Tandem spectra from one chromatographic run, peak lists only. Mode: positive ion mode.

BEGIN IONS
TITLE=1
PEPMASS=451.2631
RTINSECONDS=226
451.2686 100
449.2491 37
449.2108 9
433.1557 6
405.2113 6
335.1770 9
335.1450 7
333.1742 6
316.1439 6
308.1946 6
277.2212 6
267.1439 7
265.1505 8
252.1412 7
251.1247 9
233.1149 10
228.0990 6
227.1325 6
221.1279 5
152.0492 6
136.0794 6
105.0337 6
END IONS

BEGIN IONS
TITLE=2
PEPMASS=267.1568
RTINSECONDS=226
267.1568 100
256.0809 10
251.1601 7
251.1342 7
250.1454 8
249.1447 8
231.1361 12
225.1533 7
215.1506 5
206.0950 5
203.0682 6
197.1176 4
183.1058 10
156.0616 7
147.1163 12
93.0683 10
END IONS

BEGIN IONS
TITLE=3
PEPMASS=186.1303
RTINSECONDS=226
181.1144 15
169.0840 31
167.1043 20
163.1164 100
161.9741 16
159.0452 14
END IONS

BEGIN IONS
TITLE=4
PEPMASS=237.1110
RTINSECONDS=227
237.1076 100
219.1035 4
219.0611 10
202.1224 13
190.1243 20
165.0905 21
159.1163 20
135.1169 25
END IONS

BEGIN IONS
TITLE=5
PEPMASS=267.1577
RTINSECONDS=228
267.1544 100
251.2359 9
249.2201 6
249.1532 16
248.9985 10
209.1215 12
159.0856 12
128.1049 13
110.0903 6
109.1013 11
101.0631 14
100.0771 13
95.0620 14
END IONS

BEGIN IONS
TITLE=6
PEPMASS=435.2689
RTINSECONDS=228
435.2672 100
433.2448 31
417.2701 13
416.2365 20
415.1806 14
399.1914 18
363.2193 12
343.2077 13
308.0485 13
279.1132 16
277.1820 14
267.1573 17
239.1315 16
209.0793 17
189.1215 14
181.0497 23
179.1040 14
173.1407 12
167.1073 19
135.1200 14
127.0791 17
95.0867 25
END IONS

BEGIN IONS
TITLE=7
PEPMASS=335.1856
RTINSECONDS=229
335.1812 100
333.1680 25
333.1396 7
331.2249 6
319.1869 6
315.2241 7
290.1789 12
289.2148 5
277.1447 10
272.1718 5
265.0707 7
257.1675 5
253.1593 5
238.1091 5
209.0750 5
208.1372 5
185.1286 5
171.1010 5
158.1018 7
151.0763 8
137.0553 6
120.0785 8
END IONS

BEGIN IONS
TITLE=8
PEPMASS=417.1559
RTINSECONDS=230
401.2455 22
401.1556 20
383.2034 26
352.1380 17
349.1372 15
289.1019 18
284.2018 15
259.1735 16
235.0771 20
234.0647 20
233.0784 30
209.0767 19
207.1463 23
207.1080 19
205.0873 19
203.0750 15
191.0710 100
182.0472 22
181.0482 43
167.0704 67
106.0395 22
100.0467 21
END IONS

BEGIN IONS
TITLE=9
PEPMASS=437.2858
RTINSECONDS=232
437.2856 100
435.2690 16
435.2352 14
435.1959 3
419.2683 3
419.2383 3
377.1836 3
375.1909 3
305.1738 3
304.0857 4
279.1493 3
267.1610 3
247.1303 3
215.1509 4
215.1239 3
214.0553 4
210.0838 6
205.1255 3
155.1174 3
149.1000 3
127.1104 3
97.0997 3
END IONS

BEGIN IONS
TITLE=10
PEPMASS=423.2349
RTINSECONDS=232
421.1737 100
405.2669 64
403.2263 52
387.2053 75
378.2599 77
332.2143 61
307.1867 58
297.1830 52
283.1676 55
269.1240 49
266.1153 50
259.1805 51
221.1555 58
217.1031 50
200.1217 64
184.0905 49
180.0745 64
175.1115 52
167.0621 58
156.0748 64
155.1049 52
107.0927 52
END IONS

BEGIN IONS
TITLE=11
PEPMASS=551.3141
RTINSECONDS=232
551.3131 100
549.3143 55
549.2689 40
548.2827 12
535.3149 15
534.2997 11
533.3146 11
532.2576 12
531.3336 17
475.2775 12
327.1724 12
295.1494 20
281.1383 12
267.1252 14
251.1238 18
233.1487 17
227.1328 15
223.1302 13
184.0706 16
183.0984 24
161.1027 13
99.0458 12
END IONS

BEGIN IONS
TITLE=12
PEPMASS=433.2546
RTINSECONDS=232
433.2484 100
431.2220 19
414.2485 18
397.3017 20
395.1924 15
379.2888 25
343.2651 15
311.2181 15
286.1250 36
280.1614 14
245.1380 15
242.0921 18
241.1036 18
240.1028 13
234.1135 30
233.0891 14
222.1100 22
193.0891 13
184.0701 15
133.0534 15
109.1046 29
107.0808 15
END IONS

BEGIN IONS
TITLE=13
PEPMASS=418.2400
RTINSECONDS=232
403.3301 23
403.2188 22
401.1644 23
398.2430 24
387.1288 28
385.2376 25
385.2091 25
383.1375 45
357.1483 27
351.2290 26
339.1358 27
307.1364 22
263.0871 25
224.1373 23
191.0690 100
181.0453 44
173.0596 23
171.1142 32
167.0768 29
163.1070 26
127.0332 27
123.0804 22
END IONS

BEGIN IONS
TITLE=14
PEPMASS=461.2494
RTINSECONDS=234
459.2200 100
446.2501 33
445.1968 35
427.2844 52
418.2981 34
339.1268 34
318.1576 34
281.1343 37
277.1927 39
241.1458 36
236.1050 48
233.0748 83
229.0790 39
218.0758 32
211.1306 49
191.1123 47
183.0902 40
165.0212 49
151.1110 41
143.0701 37
111.0800 33
105.0739 37
END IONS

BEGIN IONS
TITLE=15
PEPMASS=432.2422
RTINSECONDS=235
414.2520 59
413.2423 44
413.2194 45
379.2849 62
361.2659 52
278.1218 44
253.1742 45
244.1626 45
234.0795 48
227.1300 100
226.1328 54
223.1438 62
219.1836 44
207.1267 46
189.1197 52
183.1041 49
181.0564 50
170.1150 69
155.0645 45
137.0985 62
121.0404 78
99.0490 50
END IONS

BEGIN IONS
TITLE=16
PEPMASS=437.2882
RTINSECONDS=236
437.2862 100
435.2691 27
435.2363 19
435.1802 5
420.2498 4
419.2761 11
417.2605 5
415.2538 4
404.2383 4
385.2946 3
373.2332 4
308.1461 6
264.0960 4
261.1130 4
251.1673 5
251.1272 3
219.1068 4
209.0832 7
179.0811 4
167.0685 5
165.0920 5
159.0861 4
END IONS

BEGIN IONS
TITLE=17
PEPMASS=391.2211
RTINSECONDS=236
389.2355 20
389.1917 26
373.2231 100
371.1520 27
357.2618 17
355.2147 47
348.1223 14
301.1431 14
291.1685 13
245.1379 19
243.2043 13
233.0728 19
225.1245 16
220.1038 14
202.1694 17
197.0927 13
192.0752 13
188.1261 13
181.1295 15
175.1106 14
151.1120 14
105.0689 13
END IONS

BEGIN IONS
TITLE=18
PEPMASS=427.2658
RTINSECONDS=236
427.2659 100
425.2525 56
425.2111 34
425.0671 24
374.2236 22
366.1501 20
305.2067 22
275.1242 22
229.0805 20
211.1311 27
209.0803 21
183.1155 23
173.1262 21
170.0556 26
167.1053 40
159.1107 25
143.1071 39
121.0651 41
119.0870 32
109.1022 26
100.1176 26
93.0725 30
END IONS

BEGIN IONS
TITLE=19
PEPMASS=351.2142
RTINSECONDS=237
351.2130 100
349.1950 20
334.1733 4
333.2228 4
333.1965 3
332.2307 3
292.1616 4
291.0975 4
251.1210 4
236.1308 4
231.0852 4
220.1097 3
217.1064 3
216.1458 4
209.0858 3
198.1526 3
191.0871 3
186.1244 4
181.1144 3
181.0786 4
177.0845 4
108.0459 4
END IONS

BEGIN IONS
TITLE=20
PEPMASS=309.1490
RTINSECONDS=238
307.1594 39
293.2101 78
293.1764 23
292.1493 24
291.1934 41
275.1987 100
267.2105 26
263.2066 23
261.1859 27
255.0982 22
237.1851 31
234.0970 22
227.1293 21
227.1044 22
216.1716 31
207.0846 27
195.1156 21
163.1081 22
147.0467 21
143.1048 23
121.1009 25
99.0423 24
END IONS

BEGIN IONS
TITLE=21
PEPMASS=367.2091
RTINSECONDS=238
367.2067 100
365.2223 19
365.1920 17
365.1306 16
347.2431 11
333.2463 9
331.1841 13
317.1574 10
305.0466 9
293.1749 9
277.2139 21
265.1394 9
229.0671 10
225.1616 9
224.2014 9
207.1122 11
206.0958 10
193.0898 20
176.9991 10
167.0682 9
125.0584 9
119.0923 14
END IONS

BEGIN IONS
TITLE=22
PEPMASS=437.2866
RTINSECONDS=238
437.2867 100
435.2336 18
419.2770 7
419.2351 4
418.2332 2
417.2513 3
401.2017 3
377.1966 3
376.2101 3
373.1600 3
311.2285 2
263.1220 2
259.1333 2
245.1523 3
237.1067 4
193.1164 2
189.0874 3
163.0807 3
151.0374 3
145.0831 2
111.0423 3
99.0833 2
END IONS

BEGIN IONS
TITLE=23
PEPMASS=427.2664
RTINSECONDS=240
427.2682 100
425.2422 12
411.2191 7
383.2311 6
325.1439 8
324.1216 13
235.1007 6
233.0743 6
214.1144 8
201.1617 8
191.1085 7
183.1072 8
181.0545 7
171.1143 5
165.1179 6
163.1048 5
141.0853 6
128.0380 5
127.0766 6
116.0715 6
109.0671 10
95.0510 5
END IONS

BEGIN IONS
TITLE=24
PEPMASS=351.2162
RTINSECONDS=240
351.2136 100
349.1969 40
333.1617 14
314.1817 8
275.1536 8
273.1651 16
265.1450 7
257.1664 11
249.1080 9
197.1196 8
189.1279 9
184.1093 8
179.1329 8
163.1225 11
163.0739 7
161.0616 9
143.0776 7
137.0948 10
135.0828 9
133.0662 8
110.0730 7
93.0691 7
END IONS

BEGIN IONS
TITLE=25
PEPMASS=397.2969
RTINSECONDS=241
395.2371 100
395.2070 80
379.2785 20
377.2618 32
362.2722 22
351.1822 20
248.0861 21
213.1614 20
211.1265 22
211.0934 23
210.1149 21
209.1564 42
204.1400 20
197.1199 21
191.1102 23
187.1436 23
167.0772 25
156.0811 21
125.0956 26
119.0883 19
99.0805 19
93.0715 29
END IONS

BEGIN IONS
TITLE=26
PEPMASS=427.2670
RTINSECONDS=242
427.2639 100
425.2687 45
425.2141 32
424.2733 27
409.2295 42
408.2756 30
359.2220 30
325.1350 27
303.1230 31
227.1360 32
223.1421 36
209.1496 43
207.0986 48
203.1420 42
195.0755 32
193.1301 28
184.1038 28
179.1015 26
163.1083 30
119.0901 32
109.0614 52
101.0634 35
END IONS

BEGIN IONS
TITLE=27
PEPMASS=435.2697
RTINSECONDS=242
435.2727 100
433.2614 16
433.2304 10
418.2663 6
417.2643 6
401.1405 4
397.2686 5
335.1804 7
321.1621 4
301.1856 5
295.1942 5
295.1013 6
261.1517 6
244.1562 4
231.1304 6
225.1086 10
219.0990 7
209.0790 10
185.1344 6
161.1032 4
121.0430 6
93.0361 6
END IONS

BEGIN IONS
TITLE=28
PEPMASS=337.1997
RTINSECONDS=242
337.1976 100
335.2144 22
335.1837 24
335.1383 6
321.2083 7
319.1548 12
319.1073 9
278.1731 8
266.1729 6
261.1841 12
261.1095 7
245.0609 8
229.1102 11
220.1075 8
213.0847 8
199.1346 7
194.0899 7
180.0928 8
171.1032 7
159.1055 6
132.1004 7
100.1090 7
END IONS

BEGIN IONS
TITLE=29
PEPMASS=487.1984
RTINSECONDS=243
485.2350 4
435.2651 5
327.1479 5
326.1511 20
325.2011 4
325.1451 100
271.0900 5
265.1826 3
265.1470 3
264.1566 4
261.1131 13
251.1609 4
249.1151 4
191.0656 4
189.1136 4
187.1141 5
179.0669 5
178.0610 6
177.0782 4
177.0634 4
162.1457 4
161.0990 3
END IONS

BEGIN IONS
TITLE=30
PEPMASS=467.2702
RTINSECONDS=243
467.2696 100
465.2448 18
465.2016 7
451.2646 5
450.2720 16
449.2683 26
431.2911 4
417.2671 6
409.1948 5
293.2120 7
293.1342 4
291.1625 5
275.2011 6
265.1487 9
261.1129 9
251.1314 26
233.1267 4
212.0718 5
192.9825 5
163.0823 6
139.1118 4
121.0374 12
END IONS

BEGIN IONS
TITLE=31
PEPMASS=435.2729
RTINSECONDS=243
435.2724 100
433.2657 11
433.2233 8
419.2810 2
417.2528 3
415.2333 5
401.2197 13
399.2041 4
379.2586 2
347.2226 3
332.2928 2
245.1383 4
233.0705 4
228.1352 3
209.0839 9
201.1663 5
177.0556 3
175.1022 3
163.0717 2
157.0919 2
121.0996 2
89.0541 3
END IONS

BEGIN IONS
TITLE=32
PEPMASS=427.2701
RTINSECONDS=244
427.2660 100
425.2523 38
381.2498 25
377.2964 26
311.1794 25
293.1477 32
275.2092 26
267.2043 31
253.1379 30
249.1725 28
243.1555 29
226.0770 28
205.1219 25
203.0760 30
175.1377 27
161.0994 29
158.0700 29
137.0653 29
116.0748 34
109.0648 50
107.0891 36
99.0434 42
END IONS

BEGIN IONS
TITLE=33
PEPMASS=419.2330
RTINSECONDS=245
417.2258 25
402.2198 32
401.2211 76
384.2209 17
383.2009 33
261.1142 15
245.1401 84
232.1260 13
231.1237 100
228.1320 20
227.1304 65
221.0701 13
213.1161 61
205.0967 13
201.1173 19
191.1577 12
191.0714 16
181.0490 23
172.1029 13
157.0860 32
125.1002 15
123.0471 14
END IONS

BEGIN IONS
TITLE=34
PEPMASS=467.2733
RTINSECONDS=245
467.2762 100
465.2794 8
465.2427 8
450.2715 7
449.2651 26
447.2596 10
410.2220 3
409.2177 3
340.2520 3
293.1467 6
265.1504 4
251.1242 18
238.1037 3
217.0872 3
211.1218 4
193.1208 3
152.0778 3
139.0527 5
135.0814 6
125.0984 4
121.0374 9
99.0821 3
END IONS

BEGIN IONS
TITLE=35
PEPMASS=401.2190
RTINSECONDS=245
401.2209 100
399.3094 18
382.2372 17
339.1787 20
336.2330 27
333.1046 22
325.1231 19
303.1487 17
296.1403 22
283.1497 19
261.1192 20
254.1001 17
244.1564 17
209.1166 20
189.1026 18
183.0728 20
175.0866 19
167.1084 18
163.1086 17
161.0591 27
152.0883 21
126.1013 20
END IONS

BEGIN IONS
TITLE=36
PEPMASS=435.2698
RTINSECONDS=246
435.2694 100
433.2702 10
419.2818 5
419.2340 3
417.2436 3
399.2754 3
377.2046 3
347.2213 3
337.1617 3
335.1879 4
319.1570 4
308.2401 4
265.1074 4
245.1428 4
213.1167 4
180.0560 3
171.0989 4
167.1086 3
123.0831 4
112.0526 3
111.0808 3
109.0252 3
END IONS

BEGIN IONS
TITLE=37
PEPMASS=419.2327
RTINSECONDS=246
419.2342 68
417.2542 18
417.1481 41
401.2191 100
384.2127 19
383.2077 21
278.1992 14
261.1037 15
245.1419 30
235.1019 14
231.1449 25
231.1283 19
227.1322 57
217.0911 20
214.1200 19
213.1153 32
199.1331 14
191.0737 27
189.1074 15
181.0460 28
171.0972 34
167.0736 23
END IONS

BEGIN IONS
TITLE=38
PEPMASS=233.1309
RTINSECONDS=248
218.1052 44
205.9541 65
178.0847 61
175.0864 15
105.0712 100
98.9867 89
91.0475 85
END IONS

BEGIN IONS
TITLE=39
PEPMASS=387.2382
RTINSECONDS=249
371.1626 69
369.2508 59
369.2177 74
351.2054 93
328.1311 61
270.1639 100
270.0569 76
230.1209 68
217.1474 81
209.0623 58
199.0815 57
194.1280 56
190.1199 58
189.1117 95
189.0555 79
172.1072 75
170.1211 60
163.1168 57
159.1200 69
125.0935 56
107.0816 69
99.0844 68
END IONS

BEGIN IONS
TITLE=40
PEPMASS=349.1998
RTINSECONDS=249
349.1955 100
331.2016 17
330.2604 13
313.2575 11
295.2413 24
295.2189 33
277.2079 24
234.1154 11
227.0599 11
213.1480 54
207.0862 13
196.1296 18
195.1365 12
190.1559 21
189.1110 13
177.1196 14
175.0807 11
173.1204 23
169.1175 15
127.0858 13
109.0990 13
105.0736 17
END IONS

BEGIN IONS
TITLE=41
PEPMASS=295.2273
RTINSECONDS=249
278.2232 28
277.2207 100
249.2207 7
241.2141 9
241.1924 10
189.1146 26
180.1502 8
179.1481 8
173.1503 9
171.0988 12
166.1227 8
165.1331 7
162.1436 7
161.1319 13
151.1160 17
147.1212 15
123.1192 8
122.0928 8
111.0747 8
107.0839 24
100.0840 9
99.0848 11
END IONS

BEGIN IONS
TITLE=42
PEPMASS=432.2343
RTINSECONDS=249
432.2364 77
430.2906 41
415.2524 40
413.2444 46
399.2392 97
397.2620 56
381.2121 50
379.2561 48
377.2635 42
358.1716 54
319.1500 100
286.1144 49
266.1842 46
261.1250 46
230.1117 42
228.1779 56
201.0936 39
194.1146 44
175.0733 92
170.0817 40
163.0704 73
161.0678 48
END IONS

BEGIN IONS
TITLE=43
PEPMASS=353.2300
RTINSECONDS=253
353.2271 100
351.2120 19
337.2123 2
336.2969 2
335.2040 2
334.2076 2
317.2126 2
307.0878 2
299.1654 2
295.1550 2
278.2155 2
276.0976 2
271.1712 2
264.0861 2
235.1355 2
217.1582 2
197.1095 2
193.0850 2
150.0952 2
147.1219 2
139.0758 3
126.1072 2
END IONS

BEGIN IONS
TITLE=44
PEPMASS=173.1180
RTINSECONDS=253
173.1193 100
155.1096 28
127.1141 28
119.0801 26
109.1035 31
END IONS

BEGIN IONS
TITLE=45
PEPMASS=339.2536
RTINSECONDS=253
339.2495 78
337.2398 25
337.1077 100
322.2414 35
321.2337 82
295.2321 20
278.2338 21
278.2163 25
277.2127 46
273.1468 21
241.1529 26
239.1805 53
233.1496 23
217.1609 22
197.1163 28
187.1267 22
187.0738 32
165.1243 21
159.1351 19
149.0892 19
121.0680 44
97.1036 20
END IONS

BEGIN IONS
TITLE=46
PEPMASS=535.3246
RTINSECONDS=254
533.3057 100
447.7921 16
430.2846 20
423.1909 19
419.2474 23
379.2502 17
378.2373 18
351.2115 16
333.1714 18
327.1214 31
325.1799 18
319.1520 20
311.1399 17
282.1417 19
238.0861 16
235.0976 16
233.1606 17
224.1313 16
217.1477 16
209.1076 17
157.1018 19
95.0493 20
END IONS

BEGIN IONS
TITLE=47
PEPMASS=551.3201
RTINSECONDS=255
551.3153 87
549.3651 40
549.3085 100
548.3071 24
534.3481 33
533.3184 32
435.2284 66
363.2543 30
349.1718 21
339.1439 26
336.1760 38
335.1878 28
325.1544 23
305.1507 30
277.1890 23
251.1297 25
247.1358 23
221.0833 26
205.0930 22
193.0883 22
184.0749 88
163.0720 23
END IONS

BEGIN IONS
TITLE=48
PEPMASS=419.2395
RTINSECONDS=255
419.2443 100
417.2497 38
417.2068 25
403.2989 22
365.2151 17
361.2014 28
335.2258 17
306.1061 18
237.0608 22
235.0919 27
231.1705 18
213.0961 18
207.0685 21
205.1251 19
205.0858 27
194.1196 21
189.1068 21
179.0664 17
171.1397 40
167.0782 18
131.0435 25
125.0954 18
END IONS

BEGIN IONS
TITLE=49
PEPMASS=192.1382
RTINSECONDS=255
175.1482 100
169.9682 84
161.0534 41
133.0645 100
120.0578 53
119.0481 58
115.0742 71
END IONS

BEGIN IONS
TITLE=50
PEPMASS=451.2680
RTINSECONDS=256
451.2646 98
449.2541 100
434.2852 18
433.2715 24
433.2212 13
419.2296 16
335.1788 13
333.2176 11
333.1444 10
310.1725 10
309.1799 20
293.1457 10
290.2346 11
277.1081 12
245.1285 11
227.1312 14
205.0550 10
202.0252 11
175.1388 11
165.0922 22
103.0427 14
99.0489 14
END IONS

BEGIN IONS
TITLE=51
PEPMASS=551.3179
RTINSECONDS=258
551.3199 100
549.3992 17
549.2908 66
473.2610 20
435.2508 27
414.1074 18
380.2443 15
349.1969 15
339.1257 19
337.1084 30
335.1784 21
321.1635 15
265.1376 19
260.0879 19
259.1054 23
252.1343 15
223.1018 15
209.1187 22
184.0738 22
181.0890 19
165.0904 15
95.0554 20
END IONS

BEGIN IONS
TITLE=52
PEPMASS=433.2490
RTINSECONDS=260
417.2290 8
416.2433 17
415.2336 100
397.2607 9
397.2213 22
351.2160 10
263.1443 9
255.0861 11
247.0555 9
246.1422 11
245.1394 70
228.1286 23
227.1278 82
209.0802 12
190.1165 17
189.1129 30
181.0852 12
176.0980 9
153.0978 9
125.0945 12
124.0871 8
101.0596 13
END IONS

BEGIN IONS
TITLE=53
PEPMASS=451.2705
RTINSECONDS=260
451.2671 100
449.2585 39
448.2875 7
433.2440 9
431.2704 11
419.2408 10
415.2264 26
401.2325 7
397.2075 8
394.2290 11
309.1597 8
290.1399 8
285.1281 8
249.1468 7
249.1009 9
234.0715 7
228.1356 7
227.1329 14
179.1108 7
171.0998 13
125.0945 14
121.0328 7
END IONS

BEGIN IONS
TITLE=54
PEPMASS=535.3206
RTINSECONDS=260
535.3196 100
533.3004 27
533.2670 27
517.3083 7
435.2357 6
419.2385 11
369.0771 6
363.2631 6
352.2039 6
335.1927 8
325.0860 6
309.1770 9
293.1421 8
282.0799 6
263.1621 5
232.0974 7
181.0909 6
175.0807 5
163.0390 12
149.1021 7
137.0607 8
133.0993 6
END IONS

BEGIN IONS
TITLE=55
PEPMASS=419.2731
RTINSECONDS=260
419.2719 100
417.2520 23
417.2194 15
401.2587 18
365.2383 15
333.1686 16
276.0847 12
235.1361 19
209.0845 13
199.1176 15
197.0813 17
191.1356 12
191.0758 13
181.0480 22
177.0485 15
173.0596 12
160.1154 14
154.0573 14
137.0949 19
123.0424 19
111.0806 12
101.0624 15
END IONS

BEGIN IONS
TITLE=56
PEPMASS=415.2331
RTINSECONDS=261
415.2273 100
413.2529 8
413.2249 11
398.2729 8
398.2425 7
397.2515 10
397.2137 8
381.2276 13
306.1927 7
294.2240 7
286.0889 8
263.0727 8
262.1633 8
251.1857 7
227.1271 26
224.1103 8
195.1434 8
191.0816 8
183.1382 7
172.1094 7
133.0650 8
126.1042 8
END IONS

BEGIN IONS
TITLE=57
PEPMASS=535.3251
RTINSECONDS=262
535.3321 100
533.3145 42
533.2636 13
517.3392 12
515.2961 9
514.3748 9
419.2545 11
419.2343 10
325.1090 10
319.1892 9
317.1761 9
309.1778 14
309.1389 10
305.1495 10
293.1758 10
268.1754 9
251.1236 12
249.1205 11
209.0772 12
191.1409 9
133.1042 10
127.1135 10
END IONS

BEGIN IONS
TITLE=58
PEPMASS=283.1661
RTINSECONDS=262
281.1898 9
281.1371 12
265.1765 9
265.1419 17
264.1110 11
263.2104 12
261.0385 9
257.1357 13
238.2167 10
236.1484 11
229.1346 9
203.1373 10
189.1274 22
181.1257 14
169.0862 12
147.0801 9
133.0976 13
125.0941 13
107.0487 100
96.0525 11
95.0488 12
89.0649 16
END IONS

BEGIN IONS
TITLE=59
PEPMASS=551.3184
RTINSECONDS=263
551.3178 71
549.3112 100
531.2896 17
527.5140 15
496.2773 14
402.2275 18
391.2009 14
371.2259 15
371.1157 16
349.1918 18
335.1849 34
319.1789 15
309.1604 23
301.1705 16
290.1856 15
278.1739 15
235.0929 14
184.0798 15
171.1051 15
168.1056 14
137.0664 22
85.0265 15
END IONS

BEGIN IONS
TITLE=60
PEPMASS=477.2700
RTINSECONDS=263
475.2616 100
459.2747 46
443.2183 22
441.2867 20
438.3154 21
377.2877 23
335.1515 24
324.2020 22
315.1934 22
297.0764 20
286.1215 20
279.1469 28
262.1926 27
245.1175 25
231.0664 27
225.0916 19
195.1031 23
193.1074 28
177.1285 21
175.0898 20
127.1124 22
101.0626 20
END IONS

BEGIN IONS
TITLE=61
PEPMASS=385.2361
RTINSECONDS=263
385.2390 63
383.2062 67
383.1276 61
342.2353 59
307.1035 54
237.1145 79
237.0679 56
233.0911 62
213.1116 54
211.1357 84
192.0847 66
184.0834 59
182.0924 100
147.0769 57
143.0206 71
139.1116 57
119.0859 61
109.0685 56
99.0415 66
97.1018 57
95.0509 75
93.0698 65
END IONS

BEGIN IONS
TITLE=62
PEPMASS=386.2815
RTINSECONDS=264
386.2869 91
369.1270 24
333.2355 24
324.1181 36
293.2175 25
289.1044 24
275.1953 28
263.1240 24
233.1297 24
212.1252 24
205.1134 24
182.0983 100
181.0901 25
175.0896 25
171.1054 22
170.1665 24
136.0883 26
133.1013 25
111.0802 35
109.1001 25
95.0877 37
94.0708 31
END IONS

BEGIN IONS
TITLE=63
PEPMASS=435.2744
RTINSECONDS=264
435.2701 100
433.3205 9
433.2569 36
433.2197 24
419.2717 13
418.2574 7
418.2216 9
417.2347 10
380.2430 11
328.1895 11
272.1086 7
249.1447 8
235.1409 8
229.1719 12
209.1137 7
209.0835 11
203.1400 7
189.1159 7
185.1004 7
179.1506 7
164.9874 7
143.1102 9
END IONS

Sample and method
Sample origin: Homo sapiens
MS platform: maXis
Preparation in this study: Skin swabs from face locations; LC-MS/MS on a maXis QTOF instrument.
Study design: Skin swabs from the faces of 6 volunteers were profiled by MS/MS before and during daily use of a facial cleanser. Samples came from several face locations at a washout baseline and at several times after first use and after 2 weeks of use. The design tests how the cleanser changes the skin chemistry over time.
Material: facial skin swab
Treatment: Colgate facial cleanser
Time: day 1, 0 hours after first use
Project: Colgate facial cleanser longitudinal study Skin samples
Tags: Facial cleanser, skin, temporal
Accession: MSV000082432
